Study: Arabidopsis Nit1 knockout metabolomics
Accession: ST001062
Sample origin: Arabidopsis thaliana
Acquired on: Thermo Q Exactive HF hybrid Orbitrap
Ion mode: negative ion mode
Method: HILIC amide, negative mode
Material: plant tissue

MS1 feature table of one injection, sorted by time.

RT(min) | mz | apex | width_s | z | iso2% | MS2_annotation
0.15 | 61.9870 | 4.9e6 | 5 | - | - |
0.18 | 61.9870 | 4.8e6 | 4 | - | - |
0.35 | 61.9870 | 4.8e6 | 5 | - | - |
0.63 | 61.9870 | 4.8e6 | 3 | - | - |
0.76 | 90.0085 | 6.7e6 | 2 | - | - |
0.84 | 94.0034 | 6.6e6 | 2 | 1 | - |
0.89 | 93.0082 | 5.7e6 | 1 | 1 | - |
0.93 | 163.0252 | 5.0e6 | 2 | 1 | - |
0.95 | 104.0242 | 9.5e6 | 2 | 1 | - |
0.95 | 61.9870 | 5.0e6 | 5 | - | - |
1.01 | 135.9699 | 2.3e7 | 2 | 1 | 4 | C2H2NO4S-
1.03 | 126.9039 | 3.9e7 | 2 | - | - |
1.03 | 222.9370 | 1.3e7 | 2 | 1 | - |
1.03 | 68.0129 | 1.2e7 | 1 | 1 | - |
1.03 | 160.0395 | 1.1e7 | 2 | 1 | 6 |
1.03 | 61.9870 | 4.8e6 | 6 | - | - |
1.04 | 265.1480 | 1.6e7 | 2 | 1 | 4 |
1.04 | 144.0444 | 8.4e6 | 2 | 1 | - |
1.06 | 287.8362 | 1.0e7 | 2 | 1 | 18 |
1.06 | 321.9376 | 8.9e6 | 2 | 1 | 21 |
1.06 | 229.8606 | 6.1e6 | 2 | 1 | 12 |
1.06 | 157.9000 | 4.8e6 | 2 | 1 | 4 |
1.09 | 426.9680 | 1.1e7 | 2 | 1 | 4 |
1.16 | 173.0083 | 1.2e7 | 2 | 1 | 1 | C6H5O6-
1.16 | 235.9966 | 1.1e7 | 2 | 1 | 31 |
1.16 | 263.0158 | 1.1e7 | 3 | 1 | 2 |
1.16 | 117.0182 | 1.0e7 | 2 | 1 | - | C4H5O4-
1.16 | 200.0195 | 6.0e6 | 2 | 1 | - | C7H6NO6-
1.16 | 72.9918 | 5.8e6 | 2 | 1 | 1 |
1.18 | 138.0186 | 5.6e6 | 2 | 1 | - |
1.18 | 122.0236 | 1.0e7 | 2 | 1 | - |
1.19 | 339.2000 | 5.8e6 | 2 | 1 | 4 |
1.22 | 126.9038 | 3.5e8 | 2 | - | - |
1.22 | 271.8440 | 4.3e7 | 2 | - | - |
1.22 | 254.8173 | 1.0e7 | 2 | - | - |
1.22 | 299.8753 | 1.0e7 | 2 | 1 | - |
1.22 | 325.1844 | 9.6e6 | 4 | 1 | 4 |
1.23 | 436.6491 | 4.8e6 | 2 | - | - |
1.24 | 254.9816 | 2.1e7 | 2 | 1 | 3 | C6H7O9S-
1.24 | 311.1689 | 1.4e7 | 2 | 1 | 4 |
1.27 | 112.9843 | 7.2e8 | 2 | 1 | - |
1.27 | 68.9944 | 1.7e8 | 2 | 1 | - |
1.27 | 226.9782 | 2.4e7 | 2 | - | - | C4HF6O4-
1.27 | 248.9603 | 5.5e6 | 2 | - | - | C4F6NaO4-
1.28 | 287.0021 | 3.5e7 | 2 | 1 | 2 |
1.28 | 223.0608 | 1.0e7 | 2 | 1 | - | Sinapic acid, C11H12O5 [M-H]-
1.29 | 219.0142 | 6.2e7 | 2 | 1 | 1 | C7H7O8-
1.29 | 129.0182 | 9.0e6 | 2 | 1 | - | C5H5O4-
1.29 | 208.9854 | 7.2e6 | 2 | - | - |
1.32 | 137.0233 | 1.8e7 | 2 | 1 | - |
1.34 | 495.0760 | 7.6e6 | 2 | 1 | - | C19H18F3O12-
1.34 | 68.9944 | 6.4e6 | 3 | - | - |
1.34 | 381.0829 | 6.1e6 | 2 | 1 | - | C17H17O10-
1.34 | 417.0597 | 5.8e6 | 2 | 1 | 31 |
1.34 | 427.0883 | 5.2e6 | 2 | 1 | 4 |
1.34 | 448.0863 | 1.0e7 | 2 | 1 | - |
1.34 | 274.0723 | 9.0e6 | 1 | 1 | - | C14H12NO5-
1.34 | 187.0969 | 7.9e6 | 2 | - | - | Azelaic acid, C9H16O4 [M-H]-
1.34 | 380.0989 | 7.3e6 | 1 | 1 | - |
1.34 | 334.0934 | 5.9e6 | 1 | 1 | - |
1.35 | 88.9690 | 8.1e6 | 2 | - | - |
1.35 | 370.0700 | 6.0e6 | 1 | - | - |
1.35 | 315.0295 | 5.4e6 | 2 | 1 | 2 |
1.35 | 285.0188 | 4.9e6 | 1 | - | - |
1.36 | 163.0239 | 1.4e7 | 2 | 1 | 39 |
1.37 | 226.0032 | 6.7e7 | 2 | 1 | 13 |
1.37 | 314.0132 | 1.7e7 | 2 | 1 | - |
1.37 | 263.0158 | 1.2e7 | 2 | 1 | - |
1.37 | 185.0271 | 1.2e7 | 2 | 1 | 18 | C8H9O3S-
1.37 | 235.9966 | 9.6e6 | 2 | 1 | 31 |
1.37 | 173.0084 | 9.5e6 | 2 | 1 | - | C6H5O6-
1.37 | 200.0195 | 8.4e6 | 2 | 1 | - |
1.37 | 175.0240 | 7.5e6 | 2 | 1 | - |
1.37 | 263.0894 | 5.6e6 | 1 | 1 | 8 |
1.37 | 186.1129 | 5.5e6 | 2 | 1 | - |
1.37 | 350.0884 | 5.0e6 | 1 | 1 | - |
1.37 | 61.9870 | 4.9e6 | 3 | - | - |
1.38 | 211.9875 | 1.3e7 | 2 | 1 | 14 |
1.38 | 112.9847 | 8.7e6 | 1 | - | - |
1.39 | 205.0349 | 5.2e6 | 2 | 1 | - | C7H9O7-
1.39 | 591.1727 | 1.3e7 | 3 | 1 | 7 | C28H31O14-
1.42 | 129.0182 | 7.9e6 | 2 | 1 | 1 | C5H5O4-
1.42 | 254.9816 | 6.3e6 | 7 | 1 | 4 | C6H7O9S-
1.44 | 239.0308 | 6.4e6 | 3 | 1 | 1 |
1.50 | 155.0340 | 1.3e7 | 3 | 1 | 1 |
1.51 | 178.0358 | 6.3e6 | 3 | 1 | 9 |
1.64 | 132.8667 | 5.0e6 | 2 | - | - |
1.65 | 134.8642 | 9.8e6 | 3 | - | - |
1.65 | 132.8668 | 9.3e6 | 2 | - | - |
1.80 | 223.0357 | 4.9e6 | 5 | 1 | 1 | C9H7N2O5-
1.90 | 61.9870 | 6.1e6 | 3 | - | - |
1.92 | 61.9870 | 2.0e7 | 2 | - | - |
1.95 | 61.9870 | 1.2e8 | 2 | - | - |
1.97 | 61.9870 | 1.4e8 | 2 | - | - |
1.98 | 61.9870 | 2.1e8 | 2 | - | - |
2.00 | 61.9869 | 2.8e8 | 2 | - | - |
2.02 | 61.9870 | 3.2e8 | 1 | - | - |
2.02 | 463.1462 | 8.8e6 | 5 | 1 | 4 | C19H27O13-
2.04 | 61.9870 | 3.8e8 | 1 | - | - |
2.04 | 480.1361 | 3.7e7 | 7 | 1 | 5 |
2.05 | 61.9869 | 4.2e8 | 2 | - | - |
2.08 | 61.9870 | 5.0e8 | 2 | - | - |
2.08 | 61.9869 | 5.6e8 | 3 | - | - |
2.08 | 146.9649 | 5.7e6 | 13 | - | - |
2.12 | 61.9869 | 6.5e8 | 3 | - | - |
2.12 | 415.0998 | 5.7e6 | 5 | 1 | 2 |
2.14 | 61.9870 | 6.3e8 | 2 | - | - |
2.15 | 61.9869 | 7.4e8 | 2 | - | - |
2.15 | 63.9912 | 5.3e6 | 8 | - | - |
2.17 | 61.9869 | 7.2e8 | 2 | - | - |
2.18 | 61.9872 | 7.5e8 | 2 | - | - |
2.18 | 448.1827 | 9.6e7 | 5 | 1 | 4 |
2.18 | 346.0781 | 4.8e6 | 5 | 1 | - |
2.19 | 432.1875 | 6.1e6 | 4 | 1 | - |
2.20 | 61.9869 | 9.2e8 | 2 | - | - |
2.20 | 186.9051 | 4.8e6 | 5 | - | - |
2.22 | 61.9870 | 8.3e8 | 1 | - | - |
2.23 | 63.9912 | 7.6e6 | 5 | - | - |
2.25 | 61.9964 | 7.2e6 | 3 | - | - |
2.28 | 61.9869 | 1.1e9 | 4 | - | - |
2.28 | 174.0400 | 5.7e6 | 13 | 1 | - | C6H8NO5-
2.30 | 61.9869 | 1.1e9 | 2 | - | - |
2.35 | 61.9869 | 1.2e9 | 3 | - | - |
2.35 | 146.9649 | 9.2e6 | 15 | - | - |
2.37 | 61.9870 | 1.2e9 | 1 | - | - |
2.40 | 61.9870 | 1.2e9 | 1 | - | - |
2.40 | 61.9869 | 1.2e9 | 2 | - | - |
2.42 | 61.9870 | 1.2e9 | 2 | - | - |
2.43 | 61.9869 | 1.3e9 | 3 | - | - |
2.47 | 480.1362 | 8.8e6 | 7 | 1 | - |
2.47 | 274.1197 | 4.9e6 | 3 | 1 | - |
2.48 | 63.9912 | 1.2e7 | 18 | - | - |
2.49 | 61.9869 | 1.4e9 | 3 | - | - |
2.51 | 146.9649 | 7.8e6 | 6 | - | - |
2.52 | 61.9959 | 1.7e7 | 3 | - | - |
2.53 | 61.9779 | 1.7e7 | 3 | - | - |
2.53 | 61.9965 | 8.5e6 | 3 | - | - |
2.56 | 61.9780 | 1.6e7 | 1 | - | - |
2.56 | 61.9960 | 1.6e7 | 3 | - | - |
2.57 | 448.1827 | 2.2e7 | 5 | 1 | - |
2.59 | 61.9869 | 1.6e9 | 5 | - | - |
2.60 | 195.0518 | 4.8e6 | 5 | - | - |
2.63 | 61.9962 | 1.6e7 | 3 | - | - |
2.66 | 61.9869 | 1.6e9 | 3 | - | - |
2.69 | 61.9869 | 1.7e9 | 4 | - | - |
2.71 | 61.9869 | 1.8e9 | 1 | - | - |
2.71 | 146.9649 | 1.2e7 | 11 | - | - |
2.72 | 61.9869 | 1.8e9 | 2 | - | - |
2.76 | 61.9870 | 1.8e9 | 2 | - | - |
2.79 | 61.9869 | 1.7e9 | 4 | - | - |
2.80 | 61.9870 | 1.7e9 | 2 | - | - |
2.81 | 146.9649 | 8.9e6 | 4 | - | - |
2.82 | 175.0240 | 5.5e6 | 6 | 1 | - |
2.83 | 61.9869 | 1.8e9 | 3 | - | - |
2.89 | 61.9869 | 1.7e9 | 2 | - | - |
2.89 | 448.1099 | 1.5e8 | 7 | 1 | 4 |
2.91 | 61.9870 | 1.8e9 | 2 | - | - |
2.95 | 61.9870 | 1.8e9 | 2 | - | - |
2.99 | 61.9869 | 1.9e9 | 3 | - | - |
3.02 | 61.9958 | 7.6e6 | 2 | - | - |
3.06 | 61.9869 | 2.0e9 | 3 | - | - |
3.06 | 448.1828 | 3.5e7 | 5 | 1 | 3 |
3.07 | 61.9870 | 2.0e9 | 2 | - | - |
3.09 | 228.0835 | 8.8e6 | 3 | 1 | - |
3.10 | 61.9870 | 1.9e9 | 2 | - | - |
3.11 | 61.9869 | 2.0e9 | 2 | - | - |
3.13 | 61.9869 | 1.9e9 | 2 | - | - |
3.13 | 61.9870 | 2.0e9 | 2 | - | - |
3.16 | 61.9869 | 2.0e9 | 2 | - | - |
3.18 | 146.9650 | 1.3e7 | 26 | - | - |
3.18 | 211.0244 | 6.4e6 | 5 | 1 | - | C9H7O6-
3.19 | 61.9870 | 2.1e9 | 3 | - | - |
3.20 | 241.8989 | 2.1e7 | 71 | - | - |
3.22 | 62.9840 | 9.8e6 | 58 | - | - |
3.23 | 61.9779 | 2.3e7 | 9 | - | - |
3.24 | 61.9957 | 2.4e7 | 5 | - | - |
3.28 | 61.9870 | 2.1e9 | 4 | - | - |
3.30 | 218.1030 | 6.9e6 | 5 | 1 | - | pantothenic acid, C9H17NO5 [M-H]-
3.31 | 281.0992 | 2.7e7 | 5 | 1 | 1 | C9H17N2O8-
3.32 | 61.9869 | 2.1e9 | 3 | - | - |
3.37 | 448.1100 | 5.4e7 | 9 | 1 | 5 |
3.38 | 61.9870 | 2.1e9 | 6 | - | - |
3.41 | 61.9854 | 2.7e7 | 2 | 1 | - |
3.44 | 61.9869 | 2.1e9 | 3 | 1 | - |
3.44 | 195.9055 | 7.8e6 | 18 | - | - |
3.45 | 448.1828 | 2.4e7 | 7 | 1 | 3 |
3.47 | 61.9783 | 2.3e7 | 1 | - | - |
3.47 | 61.9964 | 1.5e7 | 3 | - | - |
3.47 | 162.9390 | 6.2e6 | 26 | - | - |
3.50 | 61.9869 | 2.1e9 | 3 | - | - |
3.52 | 61.9870 | 2.2e9 | 6 | - | - |
3.52 | 62.9840 | 9.8e6 | 12 | - | - |
3.52 | 161.9127 | 8.0e6 | 9 | - | - |
3.54 | 63.9912 | 2.1e7 | 2 | - | - |
3.54 | 128.0342 | 4.8e6 | 33 | - | - |
3.55 | 211.0357 | 1.3e7 | 1 | - | - | C8H7N2O5-
3.55 | 182.0452 | 7.9e6 | 2 | - | - |
3.55 | 307.0859 | 3.7e7 | 2 | 1 | - |
3.55 | 72.9918 | 3.1e7 | 2 | - | - |
3.55 | 243.8992 | 1.1e7 | 34 | - | - |
3.55 | 133.9907 | 5.4e6 | 2 | - | - |
3.55 | 309.1014 | 5.4e6 | 2 | 1 | - |
3.55 | 122.9746 | 5.1e6 | 2 | - | - | C2H3O4S-
3.55 | 181.9944 | 4.8e6 | 2 | - | - |
3.56 | 100.0028 | 9.9e6 | 3 | - | - |
3.57 | 128.0342 | 1.7e7 | 17 | 1 | 1 |
3.60 | 61.9870 | 9.5e7 | 6 | - | - |
3.61 | 72.9918 | 7.3e6 | 4 | - | - |
3.69 | 61.9870 | 4.2e7 | 5 | - | - |
3.70 | 89.0232 | 5.6e6 | 22 | - | - |
3.75 | 219.0441 | 1.2e7 | 11 | - | - | C7H11N2O4S-
3.77 | 61.9870 | 3.1e7 | 3 | - | - |
3.77 | 106.9796 | 1.2e7 | 3 | 1 | 4 |
3.82 | 61.9870 | 2.7e7 | 2 | - | - |
3.83 | 61.9870 | 2.8e7 | 6 | - | - |
3.83 | 106.9796 | 1.9e7 | 6 | 1 | 1 |
3.90 | 117.0181 | 1.0e8 | 2 | 1 | 1 | C4H5O4-
3.90 | 73.0282 | 4.9e6 | 2 | - | - |
3.92 | 61.9870 | 2.7e7 | 2 | - | - |
3.93 | 117.0181 | 1.5e8 | 3 | 1 | 1 | C4H5O4-
3.93 | 73.0282 | 7.2e6 | 2 | 1 | - |
3.93 | 118.0215 | 7.2e6 | 3 | 1 | 1 |
3.93 | 72.9918 | 7.1e6 | 7 | - | - |
3.93 | 61.9870 | 2.8e7 | 6 | - | - |
3.95 | 73.0282 | 7.3e6 | 3 | - | - |
3.96 | 118.0216 | 5.1e6 | 3 | - | - |
3.96 | 100.0028 | 4.9e6 | 3 | - | - |
4.01 | 61.9870 | 2.9e7 | 9 | - | - |
4.10 | 387.1299 | 4.3e7 | 8 | 1 | 3 |
4.10 | 377.1011 | 7.7e6 | 7 | 1 | 31 |
4.10 | 404.1201 | 5.1e6 | 7 | 1 | 4 |
4.17 | 100.0028 | 4.9e6 | 6 | - | - |
4.17 | 112.9868 | 5.4e6 | 2 | - | - |
4.20 | 61.9870 | 2.1e7 | 3 | - | - |
4.20 | 112.9868 | 1.2e7 | 2 | - | - |
4.23 | 61.9870 | 3.1e7 | 5 | - | - |
4.24 | 142.9975 | 8.5e7 | 3 | - | - | C5H3O5-
4.24 | 103.0025 | 2.5e7 | 3 | - | - |
4.24 | 71.0125 | 9.8e6 | 3 | - | - |
4.24 | 122.9746 | 9.0e6 | 3 | - | - | C2H3O4S-
4.25 | 85.0283 | 9.9e6 | 2 | - | - |
4.27 | 226.9961 | 1.4e8 | 7 | 1 | 32 |
4.27 | 142.9975 | 1.0e8 | 3 | 1 | - | C5H3O5-
4.27 | 254.0154 | 7.2e7 | 12 | 1 | - |
4.27 | 99.0075 | 5.1e7 | 6 | - | - |
4.27 | 111.0076 | 2.9e7 | 11 | 1 | 1 |
4.27 | 191.0191 | 1.9e7 | 10 | 1 | 2 |
4.27 | 174.0117 | 1.5e7 | 8 | - | - |
4.27 | 175.0240 | 1.2e7 | 8 | - | - |
4.27 | 85.0282 | 1.2e7 | 4 | - | - |
4.27 | 236.0046 | 9.8e6 | 12 | 1 | 2 |
4.27 | 383.0470 | 9.1e6 | 7 | - | - |
4.27 | 128.0342 | 6.5e6 | 7 | - | - |
4.27 | 103.0025 | 3.0e7 | 3 | 1 | - |
4.27 | 71.0125 | 1.1e7 | 3 | - | - |
4.27 | 145.0132 | 9.4e6 | 6 | 1 | - |
4.30 | 173.0083 | 2.2e8 | 8 | - | - |
4.30 | 347.0257 | 9.0e7 | 8 | 1 | 4 | C12H11O12-
4.30 | 129.0182 | 5.6e7 | 10 | - | - | C5H5O4-
4.30 | 365.0362 | 3.1e7 | 8 | 1 | 3 | C12H13O13-
4.30 | 112.9868 | 2.4e7 | 9 | - | - |
4.30 | 219.0143 | 2.3e7 | 10 | 1 | 2 | C7H7O8-
4.30 | 122.9748 | 6.2e6 | 2 | - | - | C2H3O4S-
4.30 | 83.0126 | 5.2e6 | 7 | - | - |
4.31 | 61.9870 | 2.9e7 | 3 | - | - |
4.31 | 295.0307 | 1.4e7 | 14 | 1 | 3 |
4.31 | 270.9461 | 4.1e7 | 5 | - | - |
4.31 | 272.9440 | 4.0e7 | 5 | - | - |
4.31 | 71.0125 | 1.2e7 | 3 | 1 | - |
4.31 | 237.0250 | 1.0e7 | 11 | 1 | 1 |
4.33 | 85.0282 | 1.2e7 | 8 | - | - |
4.34 | 122.9746 | 5.5e6 | 9 | - | - | C2H3O4S-
4.36 | 387.1299 | 3.6e7 | 5 | 1 | 3 |
4.36 | 145.0132 | 5.7e6 | 5 | - | - |
4.37 | 207.0294 | 3.9e7 | 4 | 1 | 1 | C10H7O5-
4.37 | 61.9870 | 2.2e7 | 3 | - | - |
4.38 | 71.0125 | 7.1e6 | 4 | - | - |
4.40 | 61.9870 | 2.2e7 | 3 | - | - |
4.43 | 128.0342 | 6.8e6 | 20 | - | - |
4.44 | 61.9870 | 2.0e7 | 3 | - | - |
4.47 | 134.0461 | 5.6e6 | 6 | 1 | - |
4.59 | 61.9870 | 1.5e7 | 2 | - | - |
4.61 | 103.0025 | 1.1e7 | 7 | - | - |
4.65 | 112.9868 | 1.1e7 | 2 | - | - |
4.66 | 85.0283 | 5.9e6 | 3 | 1 | - |
4.67 | 226.9961 | 8.7e7 | 6 | 1 | 31 |
4.67 | 61.9870 | 2.5e7 | 8 | - | - |
4.67 | 145.0132 | 7.6e6 | 5 | 1 | - |
4.67 | 173.0083 | 1.5e8 | 5 | 1 | 1 |
4.67 | 142.9975 | 7.0e7 | 4 | 1 | 1 | C5H3O5-
4.67 | 347.0257 | 5.7e7 | 4 | 1 | 3 | C12H11O12-
4.67 | 129.0182 | 4.1e7 | 6 | 1 | 1 | C5H5O4-
4.67 | 99.0075 | 3.9e7 | 6 | 1 | 1 |
4.67 | 111.0076 | 2.1e7 | 6 | 1 | 1 |
4.67 | 365.0363 | 2.0e7 | 4 | 1 | 4 | C12H13O13-
4.67 | 112.9868 | 1.8e7 | 3 | 1 | 1 |
4.67 | 219.0143 | 1.5e7 | 6 | 1 | 2 | C7H7O8-
4.67 | 191.0191 | 1.4e7 | 6 | 1 | - |
4.67 | 85.0282 | 8.8e6 | 4 | 1 | - |
4.67 | 175.0240 | 7.3e6 | 4 | 1 | - |
4.67 | 237.0251 | 6.5e6 | 6 | 1 | 2 |
4.67 | 128.0342 | 5.4e6 | 2 | - | - |
4.67 | 383.0470 | 5.4e6 | 4 | 1 | 6 |
4.69 | 71.0125 | 9.0e6 | 4 | 1 | - |
4.70 | 476.1090 | 8.1e7 | 3 | 1 | 11 | (Methylsulfanyl)octyl glucosinolate, C16H31NO9S3 [M-H]-
4.70 | 103.0025 | 7.9e6 | 10 | - | - |
4.80 | 61.9870 | 2.0e7 | 3 | - | - |
4.82 | 61.9870 | 2.2e7 | 3 | - | - |
4.89 | 194.1028 | 9.0e6 | 6 | 1 | - |
4.93 | 121.0283 | 1.8e7 | 4 | 1 | - |
4.94 | 237.0403 | 3.2e7 | 4 | 1 | 1 |
4.94 | 61.9870 | 1.2e7 | 1 | - | - |
4.96 | 189.0034 | 2.2e7 | 3 | 1 | 1 | C6H5O7-
4.96 | 61.9870 | 1.4e7 | 3 | - | - |
4.96 | 117.0182 | 1.3e7 | 3 | 1 | 1 | C4H5O4-
4.96 | 379.0156 | 9.4e6 | 3 | 1 | 2 |
4.96 | 89.0231 | 8.8e6 | 4 | 1 | - |
4.96 | 161.0083 | 6.2e6 | 3 | 1 | 2 |
4.99 | 161.9680 | 1.3e7 | 6 | 1 | 9 |
4.99 | 462.0936 | 1.2e7 | 3 | 1 | 12 | 7-methylthioheptyl glucosinolate, C15H29NO9S3 [M-H]-
5.00 | 353.9961 | 1.4e7 | 6 | 1 | 7 |
5.02 | 476.1090 | 6.7e7 | 2 | 1 | 12 | (Methylsulfanyl)octyl glucosinolate, C16H31NO9S3 [M-H]-
5.03 | 61.9870 | 1.2e7 | 3 | - | - |
5.06 | 61.9870 | 1.8e7 | 2 | - | - |
5.06 | 181.0135 | 7.8e6 | 4 | 1 | 1 |
5.06 | 226.9961 | 2.5e7 | 10 | 1 | 33 |
5.07 | 99.0076 | 9.9e6 | 3 | - | - |
5.08 | 61.9870 | 1.7e7 | 6 | - | - |
5.09 | 295.0307 | 7.3e6 | 4 | 1 | 3 |
5.12 | 364.1253 | 8.9e6 | 5 | 1 | 3 | C14H22NO10-
5.12 | 87.0075 | 1.0e7 | 3 | 1 | 1 |
5.12 | 416.1058 | 6.1e6 | 3 | 1 | 7 |
5.13 | 279.0358 | 9.5e6 | 6 | 1 | 2 | C9H11O10-
5.15 | 462.0936 | 1.5e7 | 3 | 1 | 12 | 7-methylthioheptyl glucosinolate, C15H29NO9S3 [M-H]-
5.24 | 341.0847 | 1.4e7 | 5 | 1 | - |
5.27 | 477.0644 | 2.7e8 | 2 | 1 | 8 |
5.27 | 254.0153 | 3.8e7 | 26 | 1 | 2 |
5.27 | 61.9870 | 1.7e7 | 3 | - | - |
5.27 | 96.9588 | 1.3e7 | 2 | - | - |
5.27 | 557.0215 | 6.6e6 | 2 | 1 | 13 |
5.28 | 96.9589 | 7.1e6 | 3 | - | - |
5.30 | 402.0900 | 1.3e7 | 2 | 1 | 9 |
5.31 | 61.9870 | 1.3e7 | 1 | - | - |
5.33 | 61.9869 | 1.4e7 | 2 | - | - |
5.33 | 448.0778 | 9.6e6 | 2 | 1 | 13 | C14H26NO9S3-
5.34 | 494.0802 | 9.8e6 | 3 | 1 | 8 | C18H24NO11S2-
5.36 | 61.9870 | 1.5e7 | 2 | - | - |
5.37 | 61.9870 | 1.5e7 | 2 | - | - |
5.42 | 61.9870 | 1.0e7 | 3 | - | - |
5.45 | 133.0131 | 2.9e7 | 3 | 1 | 1 | C4H5O5-
5.45 | 339.0720 | 3.3e8 | 5 | 1 | 3 | C15H15O9-
5.45 | 223.0608 | 6.3e7 | 4 | 1 | 1 | C11H11O5-
5.45 | 480.0643 | 1.7e7 | 2 | 1 | 8 | Glucomalcomiin, C17H23NO11S2 [M-H]-
5.50 | 422.0588 | 1.9e7 | 4 | 1 | 8 | Gluconasturtiin, C15H21NO9S2 [M-H]-
5.50 | 61.9870 | 1.0e7 | 1 | - | - |
5.52 | 434.0619 | 7.6e7 | 4 | 1 | 12 |
5.52 | 309.1193 | 9.4e6 | 4 | 1 | 2 |
5.53 | 61.9870 | 1.6e7 | 3 | - | - |
5.54 | 157.0358 | 3.4e7 | 3 | 1 | 1 | C4H5N4O3-
5.54 | 388.0743 | 1.8e7 | 2 | 1 | 7 |
5.54 | 128.0342 | 5.0e6 | 17 | - | - |
5.59 | 61.9871 | 1.4e7 | 3 | - | - |
5.60 | 226.9961 | 1.3e7 | 14 | 1 | 2 |
5.61 | 309.1193 | 1.1e7 | 4 | 1 | 2 |
5.62 | 61.9870 | 1.4e7 | 6 | - | - |
5.67 | 61.9870 | 1.4e7 | 7 | - | - |
5.68 | 254.0153 | 2.8e7 | 14 | 1 | - |
5.75 | 420.0463 | 4.1e8 | 3 | 1 | 12 |
5.75 | 500.0035 | 1.1e7 | 3 | 1 | 17 |
5.75 | 96.9588 | 8.6e6 | 4 | - | - |
5.75 | 841.1015 | 5.1e6 | 3 | 1 | 33 |
5.87 | 151.0602 | 6.0e6 | 5 | 1 | 1 |
5.88 | 61.9870 | 1.2e7 | 5 | - | - |
5.88 | 339.1081 | 5.2e6 | 4 | 1 | 3 |
5.88 | 374.0587 | 5.1e6 | 2 | 1 | 7 |
5.94 | 339.0720 | 5.4e8 | 4 | 1 | 3 | Sinapoyl malate, C15H16O9 [M-H]-
5.94 | 223.0608 | 2.9e8 | 4 | 1 | 1 |
5.94 | 679.1526 | 5.7e7 | 3 | 1 | 8 | C30H31O18-
5.94 | 531.0995 | 2.1e7 | 7 | 1 | 6 |
5.94 | 149.0233 | 7.9e6 | 4 | 1 | - |
5.98 | 477.0644 | 1.0e8 | 3 | 1 | 8 |
5.98 | 96.9588 | 4.4e7 | 3 | - | - |
5.98 | 437.0396 | 1.1e7 | 3 | 1 | - |
5.98 | 419.0293 | 5.0e6 | 2 | 1 | - |
6.00 | 299.9854 | 1.5e7 | 3 | 1 | 9 |
6.00 | 194.9269 | 7.1e6 | 4 | - | - |
6.01 | 447.0538 | 2.4e8 | 2 | 1 | 8 |
6.04 | 406.0307 | 3.6e7 | 3 | 1 | 12 | 3-Methylthio-n-propyl glucosinolate, C11H21NO9S3 [M-H]-
6.04 | 61.9870 | 9.1e6 | 2 | - | - |
6.06 | 61.9870 | 9.3e6 | 2 | - | - |
6.07 | 61.9870 | 1.1e7 | 2 | - | - |
6.11 | 61.9870 | 1.2e7 | 2 | - | - |
6.12 | 61.9870 | 1.1e7 | 3 | - | - |
6.17 | 254.0154 | 2.3e7 | 9 | 1 | 2 |
6.17 | 61.9870 | 1.3e7 | 2 | 1 | - |
6.17 | 226.9961 | 9.5e6 | 9 | - | - |
6.19 | 61.9870 | 1.0e7 | 2 | - | - |
6.22 | 534.1292 | 5.1e6 | 4 | 1 | - |
6.23 | 194.0485 | 2.3e9 | 5 | 1 | 5 | C6H13NO4S [M-H]-
6.23 | 389.1060 | 2.4e8 | 4 | 1 | 8 |
